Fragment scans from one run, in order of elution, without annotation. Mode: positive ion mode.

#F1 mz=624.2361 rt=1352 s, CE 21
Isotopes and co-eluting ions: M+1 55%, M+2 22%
M/Z;Intensity
182.805;0.33
239.094;0.45
293.026;0.39
295.103;0.60
299.062;0.44
624.234;1.00

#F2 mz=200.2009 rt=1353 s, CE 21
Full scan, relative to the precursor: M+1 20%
M/Z;Intensity
140.143;0.33
200.201;1.00

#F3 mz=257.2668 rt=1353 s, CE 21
M/Z;Intensity
195.012;0.08
238.951;0.03
257.267;1.00

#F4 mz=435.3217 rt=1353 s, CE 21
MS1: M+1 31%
M/Z;Intensity
54.676;0.73
68.304;0.69
76.656;0.75
91.313;1.00
101.239;0.85
142.341;0.76
150.585;0.72
162.502;0.75
163.363;0.85
195.069;0.81
227.366;0.82
229.313;0.74

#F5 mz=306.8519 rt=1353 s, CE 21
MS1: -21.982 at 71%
M/Z;Intensity
70.045;0.10
97.008;0.10
164.920;0.60
224.128;0.08
288.089;0.10
306.852;1.00

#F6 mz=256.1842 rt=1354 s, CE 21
M/Z;Intensity
110.904;0.01
125.107;0.01
194.009;0.10
256.184;1.00

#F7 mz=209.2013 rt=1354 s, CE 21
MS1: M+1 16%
M/Z;Intensity
46.921;0.01
50.004;0.01
50.951;0.01
149.023;0.02
209.201;1.00

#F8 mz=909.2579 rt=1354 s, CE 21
M/Z;Intensity
202.066;0.76
302.153;0.43
498.572;0.47
664.329;0.61
886.342;0.51
909.263;1.00

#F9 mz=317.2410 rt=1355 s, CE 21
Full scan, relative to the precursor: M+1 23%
M/Z;Intensity
72.018;0.20
87.085;0.18
102.128;1.00
164.921;0.20
221.276;0.18
241.120;0.20
252.050;0.17
315.107;0.17

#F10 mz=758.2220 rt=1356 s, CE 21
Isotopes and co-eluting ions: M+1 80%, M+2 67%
M/Z;Intensity
149.045;0.09
155.906;0.03
184.073;0.09
221.084;0.08
239.095;0.05
281.051;0.12
299.062;0.29
341.017;0.05
355.070;0.15
359.029;0.17
415.037;0.14
429.088;0.16
503.107;0.10
758.221;1.00

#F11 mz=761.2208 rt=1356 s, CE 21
M/Z;Intensity
184.073;1.00
185.104;0.08
205.906;0.08
301.058;0.10
356.071;0.08
416.036;0.09
434.937;0.08
502.719;0.10
622.586;0.10
720.957;0.09
761.221;0.92

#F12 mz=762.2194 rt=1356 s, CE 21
M/Z;Intensity
86.019;0.22
96.108;0.25
184.073;0.80
185.077;0.25
296.151;0.20
417.038;0.21
440.876;0.23
762.220;1.00

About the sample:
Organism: Homo sapiens; human cytomegalovirus
Instrument: Thermo Orbitrap Exploris 240
Study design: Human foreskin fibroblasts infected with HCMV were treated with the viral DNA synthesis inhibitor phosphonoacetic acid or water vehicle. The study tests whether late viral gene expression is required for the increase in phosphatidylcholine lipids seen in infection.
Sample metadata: dose: 100 ug/mL; treatment: HCMV infection with phosphonoacetic acid; method: positive mode, reversed phase C18; material: cultured primary fibroblast cells; strain: primary human foreskin fibroblasts (HFF); time: 72 hours post infection
Study: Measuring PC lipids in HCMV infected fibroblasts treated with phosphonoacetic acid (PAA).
